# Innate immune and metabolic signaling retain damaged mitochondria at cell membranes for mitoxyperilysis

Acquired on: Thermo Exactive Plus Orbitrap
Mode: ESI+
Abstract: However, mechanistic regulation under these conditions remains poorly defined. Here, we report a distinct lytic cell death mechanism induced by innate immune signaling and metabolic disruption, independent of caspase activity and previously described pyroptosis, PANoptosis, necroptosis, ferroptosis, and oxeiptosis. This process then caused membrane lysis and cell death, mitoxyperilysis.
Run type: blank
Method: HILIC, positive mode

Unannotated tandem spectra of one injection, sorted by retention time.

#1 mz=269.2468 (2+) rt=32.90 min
[
(57.070,313)
(69.070,290)
(81.070,195)
(83.086,304)
(93.070,122)
(95.086,162)
(97.101,213)
(109.101,119)
(111.008,187)
(121.101,183)
(135.117,203)
(139.003,999)
(149.133,115)
(157.013,337)
]

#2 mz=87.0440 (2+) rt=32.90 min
[
(53.039,23)
(59.049,124)
(59.061,90)
(69.034,47)
(70.065,999)
(87.044,846)
]

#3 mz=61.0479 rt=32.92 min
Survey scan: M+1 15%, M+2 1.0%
[
(61.042,175)
(61.048,999)
]

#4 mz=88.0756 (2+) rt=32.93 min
[
(56.050,10)
(60.045,30)
(70.065,249)
(71.049,14)
(71.069,15)
(72.998,30)
(88.076,999)
]

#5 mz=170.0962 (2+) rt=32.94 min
[
(59.061,6)
(68.050,12)
(70.065,20)
(92.049,83)
(93.057,69)
(111.092,166)
(170.096,999)
]

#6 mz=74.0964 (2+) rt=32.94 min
[
(56.050,169)
(57.034,310)
(59.037,16)
(74.096,999)
(91.622,18)
]

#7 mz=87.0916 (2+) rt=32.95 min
[
(59.049,82)
(59.061,56)
(69.034,27)
(70.065,598)
(87.092,999)
]

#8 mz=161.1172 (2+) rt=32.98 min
[
(57.070,182)
(59.049,70)
(87.044,999)
(91.621,173)
(105.070,294)
(117.070,63)
(118.967,86)
(119.086,342)
(119.968,104)
(119.971,63)
(133.065,805)
(133.101,96)
(146.073,67)
(155.965,82)
]

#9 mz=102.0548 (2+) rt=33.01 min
[
(56.050,999)
(57.070,92)
(58.065,23)
(58.074,97)
(60.045,151)
(60.081,104)
(74.060,62)
(84.044,297)
(84.081,29)
(102.055,230)
]

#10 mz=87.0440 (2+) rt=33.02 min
[
(59.049,150)
(59.061,114)
(69.034,48)
(70.065,999)
(87.044,905)
(91.621,37)
]

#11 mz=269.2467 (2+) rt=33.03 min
[
(57.070,335)
(69.070,318)
(81.070,174)
(83.086,278)
(93.070,113)
(95.086,180)
(97.101,224)
(107.085,124)
(109.101,115)
(111.008,170)
(121.101,194)
(135.117,187)
(139.003,999)
(157.013,367)
]

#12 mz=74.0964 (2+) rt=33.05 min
[
(56.050,163)
(57.034,286)
(59.037,11)
(74.096,999)
]
